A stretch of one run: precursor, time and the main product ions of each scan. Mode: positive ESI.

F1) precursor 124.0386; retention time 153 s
80.049,4
98.114,4
98.973,4
100.990,3
107.069,4
108.057,4
113.022,4
124.039,100

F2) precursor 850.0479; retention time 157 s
175.988,7
186.034,3
254.967,4
274.055,4
339.927,3
471.970,3
483.655,3
515.964,4
564.912,4
583.965,4
632.680,4
655.990,6
675.981,20
808.001,100
809.002,22
810.002,6
848.075,3
850.049,36

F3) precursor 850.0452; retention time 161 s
196.033,3
319.940,3
328.877,3
348.051,4
432.413,3
543.968,6
563.968,11
570.927,4
583.966,5
646.887,3
655.927,3
675.975,7
693.979,4
807.894,4
808.001,100
808.614,5
809.000,13
850.047,30

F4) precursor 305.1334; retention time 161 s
84.045,28
98.974,14
109.099,11
113.057,11
118.087,9
119.016,11
130.084,14
134.998,8
176.092,100
196.066,10
198.041,16
200.025,11
224.127,10
231.871,9
242.064,15
261.053,15
288.111,10
305.133,58

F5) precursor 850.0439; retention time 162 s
226.911,3
236.952,3
261.050,3
319.935,3
446.999,3
451.964,4
543.974,5
675.982,9
687.428,3
794.065,3
796.626,3
805.397,3
807.861,4
807.911,7
808.000,100
809.008,17
809.997,3
850.055,34

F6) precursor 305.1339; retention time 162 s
86.097,20
98.061,15
122.061,13
130.050,22
130.085,44
159.067,23
174.969,20
176.092,68
192.030,16
205.096,23
208.996,14
244.995,12
256.934,12
258.059,13
276.070,21
303.183,18
303.228,15
305.131,100

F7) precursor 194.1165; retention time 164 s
98.976,43
116.984,15
131.016,9
131.959,9
132.958,7
132.973,12
133.957,7
134.062,9
134.996,9
135.047,16
150.056,8
150.969,25
158.992,10
170.960,7
171.989,8
177.005,14
177.049,7
194.120,100

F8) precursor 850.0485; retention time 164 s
175.038,4
249.056,7
278.973,3
330.959,3
368.972,5
376.099,6
431.955,4
456.859,3
460.987,3
474.405,4
484.519,3
563.989,4
564.959,3
675.977,12
715.181,3
807.997,100
809.004,21
850.047,38

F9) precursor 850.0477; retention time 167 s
142.051,5
276.970,3
359.938,3
450.070,4
451.951,3
498.801,4
543.960,4
593.070,4
605.560,4
675.989,12
677.092,4
681.543,3
735.289,3
736.869,4
807.999,100
808.999,10
809.051,4
850.045,31

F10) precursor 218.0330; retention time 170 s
98.975,100
116.984,53
134.955,7
134.997,9
140.003,5
149.015,7
156.964,5
156.980,5
157.969,8
158.997,49
165.011,6
175.969,6
177.006,42
182.982,7
184.091,5
194.941,5
195.016,84
200.029,5

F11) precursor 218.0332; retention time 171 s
98.974,79
116.984,78
133.957,19
136.081,9
136.918,10
151.020,8
153.006,8
158.011,19
158.054,8
158.995,35
172.047,10
174.993,13
176.009,10
177.005,100
179.206,9
195.016,50
196.022,10
206.046,9

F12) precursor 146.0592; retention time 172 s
88.023,8
98.974,52
100.020,5
101.080,5
110.977,5
116.057,7
116.984,33
117.055,6
118.063,84
119.065,4
120.976,6
121.964,9
122.033,4
127.036,3
129.066,4
134.995,7
139.991,8
146.057,100

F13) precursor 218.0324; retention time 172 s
98.974,100
99.976,9
116.982,20
140.001,28
150.969,13
155.971,8
157.976,8
158.013,8
158.997,18
174.120,9
174.985,12
175.991,9
176.023,31
176.986,9
177.007,60
194.987,8
195.019,73
200.029,14

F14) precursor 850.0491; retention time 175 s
188.069,3
248.127,4
276.087,4
299.925,4
319.938,5
543.961,4
584.948,5
609.601,4
627.969,4
675.973,11
693.991,4
705.570,4
807.854,4
807.919,8
807.996,100
808.918,4
808.994,12
850.043,35

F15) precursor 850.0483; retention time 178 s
136.055,6
137.061,4
376.098,12
402.992,6
430.021,5
448.029,7
452.946,4
521.970,5
563.961,10
665.609,5
675.984,19
693.994,7
746.049,5
757.129,5
807.924,9
807.999,100
809.008,40
850.049,70

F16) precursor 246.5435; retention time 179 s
97.030,32
136.061,100
136.934,57
137.065,19
164.964,16
182.973,15
194.139,12
195.015,16
200.979,23
218.034,16
218.993,38
223.019,21
223.143,27
226.041,15
230.933,13
234.022,13
235.046,26
237.048,14

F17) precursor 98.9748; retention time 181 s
77.998,3
79.018,3
83.997,3
87.002,18
92.947,3
96.010,9
97.010,9
98.974,100

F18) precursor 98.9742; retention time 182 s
77.999,3
87.004,11
88.003,4
96.009,9
97.007,4
98.974,100

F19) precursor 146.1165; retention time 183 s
86.059,8
98.974,9
103.051,7
105.034,8
122.020,7
125.008,6
125.094,4
126.017,7
127.078,7
134.984,6
141.012,8
146.115,100

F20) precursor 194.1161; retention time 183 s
86.104,5
89.057,10
120.079,5
130.965,6
131.032,5
133.983,5
134.940,5
135.040,7
150.051,6
153.978,16
161.049,5
168.024,5
171.987,12
176.983,6
180.050,5
188.880,5
189.064,5
194.116,100

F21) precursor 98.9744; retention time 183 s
77.996,5
87.003,17
96.929,2
97.011,4
98.974,100

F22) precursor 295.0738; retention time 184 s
79.054,3
97.027,36
112.049,84
113.054,3
113.069,4
120.081,3
121.979,4
135.030,14
152.055,100
153.058,9
156.077,6
161.073,5
181.054,3
189.062,3
193.048,4
237.108,3
238.131,3
293.167,4

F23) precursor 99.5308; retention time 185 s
80.007,58
87.007,53
96.008,100

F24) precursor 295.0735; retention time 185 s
96.043,2
97.027,27
112.049,74
113.046,4
113.070,6
152.057,100
153.058,9
161.073,14
164.900,3
181.054,3
184.116,3
189.063,4
191.039,4
195.115,3
210.113,2
213.007,2
276.282,3
293.094,5

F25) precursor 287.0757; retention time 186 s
86.092,2
97.027,10
112.049,100
113.057,4
136.062,65
137.041,4
137.063,5
261.098,2
273.837,2
279.846,2
280.849,2
285.206,2
287.072,8

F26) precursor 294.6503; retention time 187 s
84.086,18
112.049,92
113.070,57
150.059,14
152.034,14
152.056,100
161.072,38
165.055,13
201.091,15
201.119,18
212.060,13
230.151,15
236.991,14
238.847,15
253.059,17
256.263,14
266.134,14
286.150,19

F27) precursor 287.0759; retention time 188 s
97.026,11
98.032,2
112.049,100
113.053,8
119.035,3
136.060,67
137.063,8
287.074,5

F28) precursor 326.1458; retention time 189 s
97.026,4
112.050,4
118.917,4
124.052,7
136.060,13
145.048,4
146.098,4
149.045,6
150.054,6
179.080,6
194.063,7
194.102,100
195.106,24
292.695,4
306.067,18
307.073,8
324.069,5
326.148,27

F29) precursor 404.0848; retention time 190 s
129.053,4
136.061,100
137.065,9
147.022,5
147.058,4
149.071,4
151.983,11
157.043,6
159.061,9
192.033,5
261.135,5
278.063,17
341.093,10
348.068,25
349.076,6
380.127,36
401.711,5
404.084,28

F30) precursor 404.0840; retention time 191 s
98.985,9
130.031,9
136.062,100
137.064,9
147.025,8
152.056,8
159.058,8
261.129,9
270.108,8
278.061,33
280.062,9
290.144,8
293.097,8
348.070,46
380.129,45
381.132,10
382.127,8
404.086,42

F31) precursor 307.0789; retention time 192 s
84.044,4
97.028,15
109.053,3
112.048,4
129.102,4
135.028,4
136.060,77
137.060,4
152.056,100
153.055,10
250.088,3
268.102,5
305.238,2

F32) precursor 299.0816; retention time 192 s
97.027,10
136.061,100
137.063,6
152.057,2
268.107,3
297.143,2
299.082,39

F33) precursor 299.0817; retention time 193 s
97.027,7
119.034,3
136.061,100
137.064,4
268.100,2
299.082,35

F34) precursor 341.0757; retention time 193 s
97.030,9
112.049,100
113.055,9
129.106,8
130.053,3
136.061,92
137.062,5
214.153,4
226.116,3
232.084,5
233.089,5
278.071,7
289.998,4
306.204,4
323.177,3
327.823,4
330.063,5
333.817,3

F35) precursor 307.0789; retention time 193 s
97.028,17
98.033,7
110.033,6
112.052,22
116.072,6
135.027,5
136.061,83
137.067,9
152.056,100
153.060,7
164.998,5
185.104,10
254.136,5
263.915,4
284.091,6
299.214,4
300.165,5
305.245,15

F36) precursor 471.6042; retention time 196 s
97.025,10
102.056,10
129.100,14
136.061,100
147.121,8
152.057,65
227.101,11
235.251,9
250.087,12
250.963,11
274.971,9
330.062,14
381.173,9
387.859,8
397.225,12
469.542,9
469.741,9
469.886,10

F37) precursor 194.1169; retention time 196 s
89.058,9
110.976,9
112.114,12
130.140,5
135.045,24
150.074,7
151.076,8
153.977,8
158.960,6
164.979,5
167.151,9
169.991,6
170.921,8
171.989,16
183.186,9
194.118,100

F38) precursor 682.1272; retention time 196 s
97.027,5
136.061,79
137.062,3
191.042,5
209.053,3
227.065,4
241.047,8
242.049,5
252.079,6
317.061,3
330.064,5
335.064,8
353.074,4
403.052,4
421.057,3
547.066,4
605.754,3
682.127,100

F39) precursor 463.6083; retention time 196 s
85.031,5
129.100,6
136.060,100
137.062,14
138.069,5
152.058,25
201.086,7
206.041,5
249.048,5
330.052,23
331.049,6
348.070,6
348.088,5
395.178,5
403.658,5
437.199,5
461.094,5
462.086,5

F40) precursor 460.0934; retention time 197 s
97.026,11
135.032,5
136.062,100
152.055,43
153.061,6
173.095,9
180.089,33
201.083,11
230.112,4
268.110,4
313.144,16
330.133,4
351.678,4
408.202,4
443.216,9
451.090,4
457.233,4
458.302,7

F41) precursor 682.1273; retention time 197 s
136.061,54
173.089,4
205.022,5
209.058,5
252.069,4
330.058,13
350.153,5
384.118,5
421.072,9
463.169,5
510.240,6
530.420,4
547.073,4
588.013,4
610.295,5
615.923,5
664.132,6
682.126,100

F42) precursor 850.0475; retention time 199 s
136.061,5
217.102,3
310.160,4
319.933,7
321.066,5
385.114,3
418.223,3
454.154,4
486.756,3
543.949,4
579.141,3
583.969,4
598.471,3
675.976,14
808.001,100
808.992,20
847.413,3
850.046,65

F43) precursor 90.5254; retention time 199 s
77.996,11
78.999,11
79.019,59
82.997,9
87.003,52
88.023,100

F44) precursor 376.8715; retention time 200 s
126.052,18
129.100,17
167.089,17
173.094,58
201.082,35
217.084,34
217.118,22
244.131,19
245.080,51
246.027,19
278.824,19
313.142,17
334.038,21
358.093,18
374.678,31
375.182,19
375.218,18
376.874,100

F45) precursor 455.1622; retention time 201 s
129.098,5
130.051,10
136.061,9
144.997,5
147.058,10
149.074,10
177.031,18
181.045,8
222.071,6
308.073,6
325.099,100
326.100,12
327.096,15
437.156,23
452.937,7
453.233,8
453.546,5
455.159,64

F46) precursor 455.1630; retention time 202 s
102.055,14
129.101,11
136.066,13
147.058,37
149.072,27
177.033,35
180.083,35
222.066,11
227.106,15
303.216,11
307.670,12
325.098,100
326.104,16
437.154,33
452.741,11
453.206,13
453.239,23
455.164,67

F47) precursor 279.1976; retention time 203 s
98.975,8
129.101,9
130.096,7
147.111,7
149.022,9
157.107,6
173.080,4
175.120,11
183.149,9
198.864,4
199.129,5
219.993,5
226.152,5
237.027,7
270.186,5
270.939,6
271.173,7
279.196,100

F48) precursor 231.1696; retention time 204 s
86.097,38
104.052,64
116.068,61
117.068,46
120.078,52
132.091,38
150.060,50
156.976,55
157.037,46
158.010,39
158.130,43
171.098,38
175.136,100
184.168,41
194.121,75
215.058,36
216.987,45
218.797,66

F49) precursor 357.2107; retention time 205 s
84.078,50
118.086,51
129.103,80
136.060,100
143.082,45
169.102,38
213.124,41
215.137,45
216.144,36
240.128,34
245.115,51
268.167,43
314.187,46
339.198,55
346.934,35
349.209,40
355.202,59
357.210,98

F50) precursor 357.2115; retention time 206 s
76.042,22
90.054,21
116.068,28
127.084,42
129.100,37
136.062,25
137.065,28
159.081,34
229.158,29
258.142,27
283.039,22
285.145,26
298.094,36
339.199,30
340.180,40
352.170,23
353.176,24
357.211,100

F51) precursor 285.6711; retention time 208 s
84.084,13
86.096,46
90.057,33
98.064,16
127.088,20
129.103,13
136.074,13
147.047,16
155.078,20
157.086,14
175.122,13
227.150,24
243.150,21
247.751,13
265.114,13
265.131,13
271.153,100
272.159,19

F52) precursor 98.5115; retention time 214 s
86.988,26
87.004,100
88.004,54
96.005,58

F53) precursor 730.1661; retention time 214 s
129.103,6
136.063,14
159.059,19
160.059,5
174.061,9
180.228,4
184.100,9
201.064,5
237.090,4
303.136,100
304.142,23
327.171,4
348.066,22
373.181,5
428.038,5
494.761,5
728.353,5
730.167,80

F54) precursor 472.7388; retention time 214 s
86.095,8
129.103,16
132.103,5
136.061,11
143.118,5
159.086,4
173.129,6
199.109,5
201.085,9
227.101,5
379.182,6
429.186,5
459.915,5
469.789,7
470.246,5
470.295,12
470.899,5
472.737,100

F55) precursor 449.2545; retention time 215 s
84.079,43
86.094,59
120.078,37
129.103,86
136.073,36
187.107,36
187.143,100
215.141,52
216.136,37
224.105,40
225.094,40
228.130,83
335.701,46
394.454,33
431.178,37
447.243,34
447.704,30
449.253,46

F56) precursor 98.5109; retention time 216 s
87.003,100
95.013,86
96.008,86
96.997,90

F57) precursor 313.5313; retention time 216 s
86.096,100
87.100,14
116.069,14
141.084,16
149.057,15
157.098,17
181.097,13
183.148,13
184.108,17
194.082,13
207.095,13
211.143,14
219.133,19
254.124,13
268.141,23
275.833,34
299.184,12
302.188,15

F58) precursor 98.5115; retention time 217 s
77.998,92
87.003,72
88.003,23
96.010,100

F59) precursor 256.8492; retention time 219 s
84.081,50
86.095,65
120.079,13
129.102,55
130.085,15
143.116,100
155.971,29
171.113,20
173.963,18
173.983,14
185.166,28
199.178,59
213.156,16
226.152,32
227.157,19
227.175,16
243.175,22
256.852,70

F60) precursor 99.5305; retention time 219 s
83.998,14
87.004,100
90.949,13
98.003,7
98.018,14

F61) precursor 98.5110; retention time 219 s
74.953,13
77.999,9
78.998,24
87.005,100
96.010,51

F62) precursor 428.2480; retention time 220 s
120.070,19
129.103,25
130.049,26
136.072,36
140.111,19
143.114,22
165.965,22
183.109,19
202.124,18
229.154,51
244.123,19
268.166,31
299.170,22
328.693,20
329.187,20
421.471,26
426.126,25
428.245,100

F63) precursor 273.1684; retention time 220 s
110.069,5
112.086,4
115.085,5
120.079,100
121.085,21
129.101,9
156.078,14
159.077,6
169.131,9
172.110,4
197.100,5
197.127,6
222.140,4
222.799,5
264.164,5
265.817,4
271.158,6
273.165,8

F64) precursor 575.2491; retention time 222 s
86.097,44
106.050,25
129.097,32
136.072,22
149.077,24
156.076,55
169.095,22
229.152,71
240.131,29
241.079,19
262.142,21
300.148,21
444.142,38
558.236,19
572.819,22
573.282,21
573.309,39
575.242,100

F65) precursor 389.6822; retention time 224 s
86.096,51
104.053,34
105.053,19
129.101,23
143.115,12
156.070,14
165.058,11
172.188,10
213.092,20
214.165,9
253.168,11
308.032,12
313.183,10
324.162,25
365.682,23
380.681,10
387.233,13
389.685,100

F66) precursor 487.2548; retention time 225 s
102.054,15
129.099,16
132.080,14
141.102,21
155.080,20
159.077,15
169.097,16
199.113,16
201.085,18
215.142,14
227.105,13
303.100,15
355.204,19
374.698,13
449.757,14
485.226,15
485.259,20
487.255,100

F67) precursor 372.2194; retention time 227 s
84.079,53
86.095,55
87.100,21
116.070,26
129.099,53
136.059,26
159.075,26
169.078,19
171.109,30
173.125,41
186.125,30
226.120,28
242.198,19
258.092,24
316.205,21
355.061,20
370.243,38
372.220,100

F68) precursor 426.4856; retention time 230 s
84.077,16
86.096,32
127.084,13
129.101,64
130.106,16
132.083,12
150.076,51
159.090,36
185.165,48
186.169,21
204.136,14
226.115,17
226.148,21
244.131,13
365.197,18
390.216,26
424.233,16
426.487,100

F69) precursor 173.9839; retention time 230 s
95.082,35
112.985,29
119.014,35
123.012,35
128.102,22
131.927,52
132.100,16
132.960,52
133.964,18
134.885,24
137.963,29
149.954,24
150.016,100
150.963,26
155.940,24
155.976,92
172.030,48

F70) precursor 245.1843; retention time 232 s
86.096,90
87.101,10
97.046,6
104.048,11
123.021,8
128.984,6
158.997,6
166.069,6
171.074,6
178.090,6
184.153,6
186.081,6
198.131,6
199.089,7
200.031,7
209.193,6
227.083,37
245.183,100

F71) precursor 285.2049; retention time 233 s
84.082,28
86.093,18
87.094,15
95.084,13
147.110,16
152.055,24
153.062,15
159.090,14
185.162,40
186.168,18
212.066,14
235.096,13
244.175,26
245.161,31
248.783,15
279.155,24
283.088,15
285.202,100

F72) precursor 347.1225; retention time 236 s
86.096,25
88.039,12
110.068,36
119.046,11
120.081,22
143.115,17
164.064,11
172.072,15
190.048,15
207.158,11
215.075,12
258.130,13
287.110,13
301.128,12
332.889,12
333.186,13
345.098,16
347.121,100

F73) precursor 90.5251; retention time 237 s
77.998,10
79.019,42
87.004,69
88.023,100

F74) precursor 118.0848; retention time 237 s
98.977,11
108.914,7
118.084,100

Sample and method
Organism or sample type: Mus musculus
Instrument: maXis
Study: CalTech murine model autism study
MassIVE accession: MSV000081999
